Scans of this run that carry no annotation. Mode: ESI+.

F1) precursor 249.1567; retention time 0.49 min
strong (>30%): 249.1568
medium (5-30%): 166.9510
weak (<5%): 58.9998 95.0907 98.9737 99.0447 100.0252 105.0690 122.9985 123.1198 127.0400 133.0648 135.0814 136.9382 143.0867 150.9770 161.0622 166.1332 185.1276 189.1106 203.0444 203.0611 207.1198 213.0719 231.0909 232.1141 232.1257 232.1628

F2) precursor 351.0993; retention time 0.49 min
strong (>30%): 351.1010
weak (<5%): 101.0585 112.8951 121.0651 129.1053 136.9391 181.0844 183.1415 186.9939 206.9086 208.0756 230.1200 231.1349 245.9571 251.1010 253.1169 255.1475 268.0573 268.0896 269.0035 269.1079 290.9243 291.0822 291.1277 293.1348 293.1953 333.1809

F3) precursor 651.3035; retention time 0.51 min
strong (>30%): 265.1297 425.1357
medium (5-30%): 651.3024

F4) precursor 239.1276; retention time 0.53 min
strong (>30%): 105.0329 163.0742
medium (5-30%): 59.0509 77.0391 193.1231 221.1174
weak (<5%): 117.0870 123.0413 123.0794 137.0615 221.1529 222.1544

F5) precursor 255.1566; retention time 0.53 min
strong (>30%): 123.0779 195.0083 219.1521 237.1534 237.1861
medium (5-30%): 57.0714 59.0652 95.0908 100.0711 107.0901 108.0791 109.0690 109.1020 119.0827 121.0986 129.0778 136.0891 137.0970 153.0900 154.0888 167.1030 169.0839 172.9842 177.1261 179.1040 181.0873 191.1799 195.1388 196.9527 199.0908 209.0815 209.1477 213.1243 213.1610 219.1675 238.1462

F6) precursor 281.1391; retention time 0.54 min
strong (>30%): 135.0791 149.0219 150.0258 151.0261
medium (5-30%): 107.0847 119.0472 121.0266 122.0328 129.0558 147.0645 205.0845 206.0886 207.0899 239.1445 263.1666 263.1983
weak (<5%): 69.0335 84.0792 119.0845 133.0644 155.0662 165.0830 198.0848 246.1420

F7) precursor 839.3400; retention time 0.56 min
strong (>30%): 425.1347 453.1656
medium (5-30%): 839.3369

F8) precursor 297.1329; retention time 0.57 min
strong (>30%): 133.0644 149.0217 150.0264
medium (5-30%): 205.0831 206.0868 279.1230 279.2316 280.1606
weak (<5%): 105.0689

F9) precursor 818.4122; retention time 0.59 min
strong (>30%): 415.2108 432.2373 818.4076
medium (5-30%): 119.0851 281.1376 387.1793 404.2043

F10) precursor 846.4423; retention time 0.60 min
strong (>30%): 415.2110 432.2379
medium (5-30%): 119.0853 281.1381 846.4426

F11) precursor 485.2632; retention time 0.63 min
strong (>30%): 485.2630
medium (5-30%): 71.0626
weak (<5%): 69.0477 387.1885 425.1149 468.3557

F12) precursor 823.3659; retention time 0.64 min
strong (>30%): 437.1924 823.3679
medium (5-30%): 409.1622 453.1657

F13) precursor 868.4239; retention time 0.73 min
strong (>30%): 453.1671 454.1716

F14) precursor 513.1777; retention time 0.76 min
strong (>30%): 453.1594 513.1796
medium (5-30%): 319.0827 379.1046
weak (<5%): 99.0922 119.0854 185.0118 215.0368 229.0561 233.0488 275.0601 289.0724 415.2125 437.1943 455.1715

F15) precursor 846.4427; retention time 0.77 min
strong (>30%): 415.2115 432.2389
medium (5-30%): 119.0858 281.1382 846.4429

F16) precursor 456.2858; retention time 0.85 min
strong (>30%): 88.1133 456.2809
weak (<5%): 59.0626 439.3261 454.7215

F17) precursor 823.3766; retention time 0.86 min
strong (>30%): 409.1695 437.1925 453.1664 455.1690 823.3755
medium (5-30%): 408.1884 438.1953 454.1701
weak (<5%): 407.1371 407.1820 439.1961

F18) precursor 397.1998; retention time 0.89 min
strong (>30%): 119.0857 397.2042
medium (5-30%): 133.0642 263.1262
weak (<5%): 107.0863 135.0797 199.1113 207.1020 247.1337 315.1425 319.1961 337.2053

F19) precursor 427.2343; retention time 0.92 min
strong (>30%): 427.2368
medium (5-30%): 59.0620
weak (<5%): 119.0853 133.0833 184.1683 283.1722 284.1751 344.9878 367.1425 410.3226 418.7968

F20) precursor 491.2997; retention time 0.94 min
strong (>30%): 491.2985
medium (5-30%): 59.0626
weak (<5%): 58.8870 119.0883 283.0917 340.1977 388.2001 409.1668 409.1869 430.8914 431.2208 432.2084 449.1386 450.1029 456.2412 456.2603 474.2059 474.2888 489.7289

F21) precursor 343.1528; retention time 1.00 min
strong (>30%): 163.0749 302.1473
medium (5-30%): 105.0341 227.0465 234.0575 301.1381 308.2634 325.2289 343.1534
weak (<5%): 59.0679 77.0394 197.0968 240.2301 241.9922 261.1204 282.9704 287.0641 307.2680 325.2735

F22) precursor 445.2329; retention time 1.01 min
strong (>30%): 445.2379
medium (5-30%): 59.0629 202.9621 428.2172
weak (<5%): 88.1115 119.0841 120.0883 147.0771 194.1179 220.9644 220.9719 229.1227 333.1018 400.1917 400.2276 409.2958 410.3430

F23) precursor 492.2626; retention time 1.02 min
strong (>30%): 88.1131 184.0730
medium (5-30%): 59.0629 86.0986 102.1280 104.1115 363.1700 410.1627 419.2379 429.8806 433.1783 474.3027 475.2933
weak (<5%): 410.1786 433.1927 439.3686 457.3638 474.3297 475.2134 475.2308 490.6959 490.7491

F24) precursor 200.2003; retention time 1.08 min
strong (>30%): 98.9761 200.2005
medium (5-30%): 54.9878 140.0014 158.9942 159.0312

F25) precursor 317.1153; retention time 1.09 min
strong (>30%): 317.1146
medium (5-30%): 282.2508 300.2601
weak (<5%): 83.0849 109.1020 141.1286 246.2316 254.2472 256.9638 264.2359 281.2413 281.2587 299.2515 300.2153

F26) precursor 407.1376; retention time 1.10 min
strong (>30%): 407.1418
weak (<5%): 59.0599 184.0634 184.0777 301.1404 313.3203 324.1769 344.9489 347.1506 351.1024

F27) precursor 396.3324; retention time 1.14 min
strong (>30%): 239.1475 379.3021 396.3313
medium (5-30%): 89.0609 133.0844
weak (<5%): 177.1097

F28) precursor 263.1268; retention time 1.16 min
strong (>30%): 263.1302
medium (5-30%): 95.0487 101.0051 104.9934 143.0161 143.0544 179.0610 203.1089 245.1333 245.2325
weak (<5%): 55.0536 67.0598 69.0374 82.9992 83.0512 101.0129 109.0980 119.0799 119.0901 129.0542 133.0655 135.0755 139.0395 143.0375 145.1023 161.0822 180.9784 207.0998 228.1341 245.2184 246.1364

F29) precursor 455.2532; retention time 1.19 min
strong (>30%): 59.0625 455.2521
weak (<5%): 119.0873 237.1212 420.2404 438.3325 438.3607

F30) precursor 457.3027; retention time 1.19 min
strong (>30%): 457.3059
medium (5-30%): 59.0624
weak (<5%): 60.0627 60.0717 88.1134 119.0842 133.0613 135.0806 156.1354 159.1231 161.1309 177.1229 180.9813 299.1577 337.2116 397.1616 398.2103 399.2595 440.2666 440.3190

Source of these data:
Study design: Huh-7 (HuH-7 Lok) hepatoma cells with stable overexpression or shRNA knockdown of NAFLD-associated genes (GCKR, PPP1R3B, TM6SF2) were lipid-starved and loaded with oleic acid. Untargeted lipidomics compares each modified line with its vector or non-targeting control.
Method: positive mode QTOF lipidomics
Run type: pooled QC
Project: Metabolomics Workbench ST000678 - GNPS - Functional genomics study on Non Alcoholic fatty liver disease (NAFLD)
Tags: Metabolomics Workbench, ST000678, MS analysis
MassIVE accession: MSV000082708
